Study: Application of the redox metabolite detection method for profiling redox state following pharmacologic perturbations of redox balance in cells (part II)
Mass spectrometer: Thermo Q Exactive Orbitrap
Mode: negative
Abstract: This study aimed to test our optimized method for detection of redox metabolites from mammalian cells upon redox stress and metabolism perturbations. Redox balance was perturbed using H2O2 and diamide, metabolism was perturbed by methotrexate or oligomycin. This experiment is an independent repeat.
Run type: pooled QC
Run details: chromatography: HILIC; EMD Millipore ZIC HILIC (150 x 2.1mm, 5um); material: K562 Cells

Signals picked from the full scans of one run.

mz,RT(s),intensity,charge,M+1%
256.237,506,9.3e4,-,-
277.057,506,8.8e4,-,-
365.037,506,8.5e4,-,-
226.958,506,8.4e4,-,-
294.983,506,7.9e4,-,-
550.061,506,7.8e4,-,-
277.944,506,7.5e4,-,-
372.013,506,7.4e4,-,-
227.088,506,7.0e4,-,-
401.058,507,2.0e5,-,-
322.083,507,1.0e5,-,-
362.994,507,8.1e4,-,-
161.009,508,1.0e6,-,-
214.997,508,7.5e5,-,-
182.988,508,5.2e5,-,-
160.842,508,4.6e5,-,-
209.989,508,4.4e5,-,-
166.044,508,4.3e5,-,-
291.036,508,2.5e5,-,-
351.075,508,1.9e5,-,-
320.093,508,1.8e5,-,-
134.865,508,1.6e5,-,-
398.929,508,1.3e5,-,-
316.068,508,1.3e5,-,-
365.054,508,1.0e5,-,-
482.116,508,9.4e4,-,-
247.046,508,9.0e4,-,-
254.016,508,8.6e4,-,-
246.011,508,8.5e4,-,-
347.027,508,8.3e4,-,-
284.125,508,8.1e4,-,-
222.992,508,7.9e4,-,-
370.016,508,6.7e4,-,-
287.973,508,6.1e4,-,-
258.982,509,5.3e5,1,27
247.040,509,1.8e5,-,-
174.013,510,8.5e5,-,-
144.007,510,7.8e5,-,-
246.057,510,6.3e5,-,-
83.014,510,5.8e5,-,-
229.977,510,5.7e5,-,-
321.049,510,3.4e5,1,3
112.012,510,3.0e5,-,-
227.104,510,1.8e5,-,-
333.064,510,1.4e5,-,-
227.035,510,1.3e5,-,-
226.905,510,1.2e5,-,-
118.015,510,1.2e5,-,-
547.088,510,1.1e5,-,-
249.025,510,9.2e4,-,-
304.016,510,9.1e4,-,-
333.019,510,8.5e4,-,-
344.111,510,8.3e4,-,-
230.067,510,7.9e4,-,-
547.960,510,7.8e4,-,-
285.956,510,7.8e4,-,-
245.026,510,7.6e4,-,-
266.804,510,7.6e4,-,-
365.009,510,7.5e4,-,-
227.008,513,7.0e5,-,-
146.867,513,6.0e5,-,-
144.870,513,6.0e5,-,-
226.987,513,5.7e5,-,-
170.833,513,4.7e5,-,-
130.889,513,4.7e5,-,-
247.004,513,3.7e5,-,-
128.892,513,3.7e5,-,-
213.982,513,3.7e5,-,-
124.988,513,3.7e5,-,-
227.015,513,3.1e5,-,-
134.046,513,2.8e5,-,-
70.946,513,2.8e5,-,-
160.025,513,2.7e5,-,-
226.982,513,2.6e5,-,-
248.054,513,2.5e5,-,-
127.004,513,2.1e5,-,-
96.922,513,2.0e5,-,-
242.007,513,1.9e5,-,-
194.059,513,1.8e5,-,-
84.009,513,1.8e5,-,-
323.063,513,1.5e5,-,-
268.802,513,1.5e5,-,-
561.971,513,1.3e5,-,-
226.958,513,9.9e4,-,-
241.060,513,9.3e4,-,-
283.030,513,7.9e4,-,-
312.173,513,6.9e4,-,-
220.049,513,6.6e4,-,-
244.023,514,1.0e6,-,-
245.007,515,1.1e6,-,-
88.004,515,1.0e6,-,-
182.010,515,7.4e5,-,-
174.041,515,5.9e5,-,-
286.003,515,5.8e5,-,-
162.839,515,5.3e5,-,-
105.019,515,5.3e5,-,-
246.020,515,4.6e5,-,-
72.943,515,2.8e5,-,-
233.044,515,2.4e5,-,-
134.895,515,2.3e5,-,-
